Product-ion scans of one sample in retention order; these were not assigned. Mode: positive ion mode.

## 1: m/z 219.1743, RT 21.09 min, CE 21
(219.174 999) / (191.907 28) / (177.091 40) / (83.096 25)

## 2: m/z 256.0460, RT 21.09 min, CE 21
(256.046 999) / (194.009 652) / (157.079 105) / (125.107 149)

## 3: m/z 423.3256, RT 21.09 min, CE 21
(423.326 999) / (381.801 153) / (363.790 413) / (185.801 92) / (50.916 68)

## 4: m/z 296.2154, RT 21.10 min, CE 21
(296.215 999) / (239.158 7) / (207.186 410) / (125.107 213) / (90.977 25)

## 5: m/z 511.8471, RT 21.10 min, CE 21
(469.802 586) / (406.793 999) / (404.963 326) / (403.475 333) / (361.795 560) / (327.200 718) / (133.086 373) / (89.060 402) / (68.053 364) / (67.880 305) / (66.969 387)

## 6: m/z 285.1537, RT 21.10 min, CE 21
(285.154 999) / (243.107 829) / (241.091 270) / (203.071 72) / (201.060 403) / (199.044 159) / (159.013 555) / (116.966 307) / (98.062 76)

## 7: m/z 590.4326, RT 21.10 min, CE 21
(590.431 514) / (462.351 140) / (343.992 122) / (330.847 227) / (313.352 139) / (107.125 115) / (102.128 999)

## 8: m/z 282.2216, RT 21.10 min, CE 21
(282.222 999) / (263.957 52) / (162.827 47) / (123.933 40) / (80.089 50) / (78.988 48) / (76.999 46)

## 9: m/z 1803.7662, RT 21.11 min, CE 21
(1716.382 945) / (1392.061 939) / (1158.119 883) / (873.488 842) / (501.514 999) / (462.005 725) / (319.476 813) / (316.170 779) / (264.722 700) / (251.735 833) / (220.879 816)

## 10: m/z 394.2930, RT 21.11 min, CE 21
(394.297 513) / (340.151 357) / (283.789 403) / (209.117 999) / (150.027 607) / (131.042 308) / (122.883 349) / (82.950 295) / (77.921 321) / (58.894 396)

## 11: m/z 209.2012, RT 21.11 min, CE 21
(209.201 999) / (167.034 7) / (149.023 36)

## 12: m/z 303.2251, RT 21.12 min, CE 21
(244.030 84) / (102.128 999)

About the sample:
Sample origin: Homo sapiens; human cytomegalovirus
Acquired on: Thermo Orbitrap Exploris 240
Preparation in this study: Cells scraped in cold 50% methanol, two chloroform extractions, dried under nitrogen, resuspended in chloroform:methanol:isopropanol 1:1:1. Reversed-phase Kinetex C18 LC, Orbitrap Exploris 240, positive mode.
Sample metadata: method: positive mode, reversed phase C18; dose: 100 ug/mL; treatment: HCMV infection with phosphonoacetic acid; material: cultured primary fibroblast cells; strain: primary human foreskin fibroblasts (HFF); time: 72 hours post infection
Dataset: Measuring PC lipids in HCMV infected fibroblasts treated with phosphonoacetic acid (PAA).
